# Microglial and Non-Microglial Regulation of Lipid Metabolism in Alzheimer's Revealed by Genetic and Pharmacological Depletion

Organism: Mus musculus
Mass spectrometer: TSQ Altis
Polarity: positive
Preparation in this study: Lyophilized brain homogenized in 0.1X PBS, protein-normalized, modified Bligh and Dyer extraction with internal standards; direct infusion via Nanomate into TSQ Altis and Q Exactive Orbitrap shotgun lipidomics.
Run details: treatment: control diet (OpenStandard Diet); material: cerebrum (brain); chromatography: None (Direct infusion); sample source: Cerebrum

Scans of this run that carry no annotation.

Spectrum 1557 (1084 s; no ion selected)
big peaks [>50%] | 692.454; 816.721; 806.650; 820.578; 817.704
mid-size peaks [15-50%] | 833.866; 792.786; 790.750; 834.721; 832.603; 788.656; 807.724; 805.952; 818.804; 835.764; 821.490; 867.083; 791.751; 619.417
small peaks [<15%] | 694.458; 808.788; 804.788; 717.667; 803.833; 735.642; 636.668; 692.962; 800.835

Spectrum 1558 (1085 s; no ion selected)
big peaks [>50%] | 692.600; 806.604; 816.734; 807.715; 834.852; 832.815
mid-size peaks [15-50%] | 817.733; 820.859; 818.855; 819.884; 634.417; 835.944; 720.616; 804.745; 693.554; 808.882; 815.907
small peaks [<15%] | 694.680; 762.712; 831.664; 805.723; 775.000; 833.534; 763.500; 627.333; 721.338; 844.833; 834.083

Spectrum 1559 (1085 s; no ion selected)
big peaks [>50%] | 816.751; 692.534
mid-size peaks [15-50%] | 806.780; 817.745; 791.437; 818.822; 834.736; 694.528; 814.706
small peaks [<15%] | 693.585; 819.847; 820.705; 793.129; 789.976; 805.711; 749.272; 835.783; 737.443; 801.583; 833.892; 847.006; 627.333; 815.867; 795.583; 804.504; 832.595; 691.599; 735.057

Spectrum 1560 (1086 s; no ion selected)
big peaks [>50%] | 816.785; 692.579
mid-size peaks [15-50%] | 832.760; 820.702; 693.647; 806.733; 807.738; 819.783; 817.695; 805.688; 835.806; 790.870
small peaks [<15%] | 644.584; 757.584; 808.840; 760.751; 773.667; 830.418; 818.818; 664.335; 749.762; 822.000; 836.667; 830.921; 606.667; 803.145; 738.000; 694.505

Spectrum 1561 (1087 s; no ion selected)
big peaks [>50%] | 816.730; 806.676
mid-size peaks [15-50%] | 692.589; 834.700; 817.832; 832.981; 750.917; 807.893; 808.982; 790.662; 835.892; 693.574; 821.860
small peaks [<15%] | 804.745; 818.971; 778.735; 753.861; 820.900; 833.526; 820.148; 780.667; 740.000; 735.673; 751.501; 744.757; 805.891; 781.583; 819.583

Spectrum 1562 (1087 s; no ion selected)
big peaks [>50%] | 816.775; 692.613
mid-size peaks [15-50%] | 807.831; 806.850; 818.762; 833.772; 693.699; 795.586; 659.534; 817.885
small peaks [<15%] | 778.838; 835.883; 834.844; 779.676; 749.809; 820.784; 819.978; 862.466; 725.002; 652.750; 822.810; 831.073; 863.500; 874.084; 792.013; 802.781; 837.781; 694.667

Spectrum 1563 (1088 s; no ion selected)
big peaks [>50%] | 816.672; 692.574
mid-size peaks [15-50%] | 835.720; 820.539; 806.728; 832.763; 818.867; 821.699; 817.833; 848.750
small peaks [<15%] | 790.766; 833.758; 778.512; 693.621; 691.689; 837.000; 819.740; 814.955; 723.694; 750.835; 694.570; 835.020; 745.669; 707.584; 869.333; 823.084; 845.917; 809.797

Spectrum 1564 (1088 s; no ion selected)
big peaks [>50%] | 816.725; 806.720
mid-size peaks [15-50%] | 817.820; 692.519; 818.703; 820.771; 833.873; 767.664; 819.912; 804.927; 807.657; 832.708
small peaks [<15%] | 793.051; 834.719; 749.836; 839.084; 815.825; 791.925; 693.486; 835.658; 831.917; 706.667; 836.660; 805.879; 772.918; 821.918; 814.585; 778.001

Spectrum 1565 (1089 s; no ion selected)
big peaks [>50%] | 816.644; 834.762; 692.546; 806.660; 804.725; 819.729
mid-size peaks [15-50%] | 808.907; 832.979; 820.771; 807.994; 693.617; 817.877; 672.335; 735.754; 628.501; 818.712; 815.576; 835.766; 778.615; 793.886; 791.540; 809.833
small peaks [<15%] | 805.656; 747.669; 834.006; 749.674; 774.584; 734.666

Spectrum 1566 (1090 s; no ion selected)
big peaks [>50%] | 692.666
mid-size peaks [15-50%] | 816.723; 820.541; 693.571; 806.848; 790.728; 834.678; 817.856; 818.872; 832.734; 749.631; 734.728; 807.722
small peaks [<15%] | 792.687; 811.583; 723.501; 779.643; 694.532; 791.849; 809.768; 778.648; 835.964; 804.901; 821.688; 751.524; 819.692; 804.085; 706.917

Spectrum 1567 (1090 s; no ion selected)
big peaks [>50%] | 816.841; 692.664; 817.644
mid-size peaks [15-50%] | 806.875; 818.828; 693.804; 833.909; 807.432; 832.811; 790.781; 834.905; 778.661; 735.588; 804.796; 805.887; 819.811; 830.917; 820.614; 763.576; 835.959; 792.816; 651.335; 775.333
small peaks [<15%] | 605.167; 821.773; 751.834; 762.744; 637.637

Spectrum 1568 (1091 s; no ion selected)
big peaks [>50%] | 692.590; 816.755; 807.731; 817.726; 834.916; 806.743
mid-size peaks [15-50%] | 693.535; 809.716; 820.823; 804.905; 832.613; 792.801; 836.917; 808.960; 833.663; 818.766; 819.793; 835.905
small peaks [<15%] | 830.917; 815.581; 734.834; 736.750; 749.820; 821.901; 802.750; 790.585; 750.750; 805.833
